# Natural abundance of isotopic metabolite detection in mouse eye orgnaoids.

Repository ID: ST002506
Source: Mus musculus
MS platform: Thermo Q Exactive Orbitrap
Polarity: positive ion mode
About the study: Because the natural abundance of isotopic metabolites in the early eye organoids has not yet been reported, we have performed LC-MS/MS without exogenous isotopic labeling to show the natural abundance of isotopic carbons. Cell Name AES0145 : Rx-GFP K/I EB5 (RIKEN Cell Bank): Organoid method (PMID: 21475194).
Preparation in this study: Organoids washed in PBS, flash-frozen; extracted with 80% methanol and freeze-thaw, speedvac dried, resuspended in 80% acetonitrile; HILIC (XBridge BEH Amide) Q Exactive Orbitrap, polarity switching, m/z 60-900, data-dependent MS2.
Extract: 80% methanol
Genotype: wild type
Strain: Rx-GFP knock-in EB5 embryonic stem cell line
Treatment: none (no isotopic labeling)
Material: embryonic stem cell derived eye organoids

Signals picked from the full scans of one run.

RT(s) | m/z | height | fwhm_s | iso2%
906 | 540.9475 | 7.3e5 | 15 | -
906 | 622.9489 | 5.9e5 | 23 | -
906 | 390.9359 | 5.7e5 | 16 | -
906 | 518.9655 | 4.4e5 | 10 | -
906 | 704.9508 | 4.3e5 | 13 | -
906 | 786.9524 | 4.3e5 | 15 | -
906 | 554.9415 | 4.2e5 | 16 | -
906 | 496.9574 | 3.9e5 | 13 | -
906 | 562.9290 | 3.8e5 | 11 | -
906 | 644.9305 | 3.7e5 | 15 | -
906 | 414.9543 | 3.5e5 | 13 | -
906 | 808.9357 | 3.3e5 | 24 | -
906 | 472.9389 | 3.3e5 | 18 | -
906 | 147.9979 | 3.0e5 | 24 | -
906 | 578.9601 | 2.8e5 | 11 | -
906 | 187.0074 | 2.7e5 | 18 | -
906 | 300.9458 | 2.4e5 | 23 | -
906 | 150.9765 | 2.3e5 | 34 | -
906 | 314.9821 | 2.1e5 | 11 | -
906 | 532.9598 | 1.6e5 | 13 | -
906 | 600.9683 | 1.2e5 | 29 | -
906 | 121.9694 | 9.8e4 | 10 | -
906 | 660.9623 | 9.6e4 | 11 | -
906 | 324.0399 | 8.9e4 | 15 | -
908 | 270.9773 | 1.0e6 | 216 | -
908 | 458.9443 | 7.4e5 | 10 | -
908 | 398.9232 | 5.5e5 | 10 | -
908 | 480.9261 | 4.6e5 | 8 | -
908 | 104.1069 | 4.2e5 | 86 | -
908 | 136.9399 | 2.7e5 | 21 | -
908 | 128.9483 | 2.5e5 | 34 | -
908 | 128.9584 | 2.3e5 | 18 | -
908 | 542.9263 | 2.3e5 | 10 | -
908 | 218.9430 | 1.8e5 | 21 | -
908 | 624.9281 | 1.8e5 | 8 | -
908 | 169.9799 | 1.7e5 | 19 | -
908 | 392.9153 | 1.6e5 | 6 | -
908 | 706.9298 | 1.6e5 | 10 | -
908 | 432.0348 | 1.5e5 | 7 | -
908 | 788.9310 | 1.2e5 | 8 | -
908 | 128.9469 | 1.1e5 | 34 | -
908 | 436.9627 | 1.1e5 | 23 | -
908 | 493.0120 | 1.1e5 | 13 | -
908 | 244.9596 | 9.6e4 | 13 | -
908 | 164.0290 | 7.0e4 | 13 | -
910 | 316.9201 | 7.6e5 | 11 | -
910 | 294.9383 | 6.5e5 | 11 | -
910 | 266.9225 | 4.1e5 | 10 | -
910 | 226.9302 | 3.0e5 | 10 | -
910 | 104.0083 | 2.7e5 | 33 | -
910 | 378.9204 | 2.3e5 | 13 | -
910 | 411.0092 | 2.1e5 | 16 | -
910 | 460.9234 | 1.8e5 | 7 | -
910 | 132.0964 | 1.5e5 | 10 | -
910 | 164.9299 | 1.1e5 | 41 | -
911 | 78.9556 | 6.9e5 | 35 | -
911 | 122.0712 | 6.1e5 | 10 | -
911 | 329.0063 | 4.3e5 | 25 | -
911 | 274.9100 | 4.0e5 | 15 | -
911 | 104.9973 | 3.5e5 | 47 | -
911 | 146.9253 | 2.5e5 | 16 | -
911 | 350.0321 | 2.1e5 | 15 | -
911 | 272.9567 | 1.6e5 | 18 | -
911 | 160.9011 | 1.2e5 | 63 | -
911 | 142.9480 | 1.2e5 | 56 | -
911 | 168.9634 | 1.1e5 | 21 | -
911 | 200.0404 | 1.1e5 | 21 | -
911 | 122.9455 | 9.2e4 | 35 | -
913 | 288.0578 | 7.2e5 | 23 | -
913 | 296.9176 | 5.9e5 | 16 | -
913 | 268.0294 | 4.2e5 | 30 | -
913 | 318.8995 | 4.1e5 | 15 | -
913 | 380.8997 | 2.5e5 | 13 | -
913 | 250.8914 | 2.4e5 | 26 | -
913 | 244.0108 | 1.7e5 | 31 | -
913 | 178.0586 | 1.7e5 | 15 | -
913 | 212.9355 | 1.6e5 | 10 | -
913 | 402.8814 | 1.0e5 | 12 | -
913 | 60.0810 | 8.9e4 | 26 | -
913 | 312.8914 | 7.6e4 | 26 | -
914 | 222.0288 | 4.4e5 | 46 | -
914 | 252.9281 | 1.4e5 | 10 | -
914 | 334.0008 | 1.0e5 | 26 | -
916 | 217.1042 | 9.0e4 | 76 | -
916 | 274.9359 | 8.9e4 | 21 | -
916 | 75.0634 | 8.2e4 | 16 | -
916 | 298.0962 | 7.6e4 | 69 | -
916 | 114.0698 | 7.5e4 | 28 | -
916 | 101.0706 | 6.4e4 | 10 | -
916 | 116.0747 | 6.1e4 | 7 | -
918 | 222.0047 | 7.7e4 | 63 | -
918 | 118.0602 | 7.6e4 | 81 | -
918 | 340.8810 | 7.5e4 | 12 | -
918 | 203.1308 | 7.0e4 | 69 | -
918 | 116.1081 | 6.1e4 | 15 | -
919 | 184.9197 | 3.0e5 | 30 | -
921 | 112.8957 | 3.8e5 | 7 | -
921 | 132.0966 | 2.0e5 | 36 | -
921 | 184.0642 | 1.1e5 | 23 | -
921 | 132.1207 | 8.7e4 | 97 | -
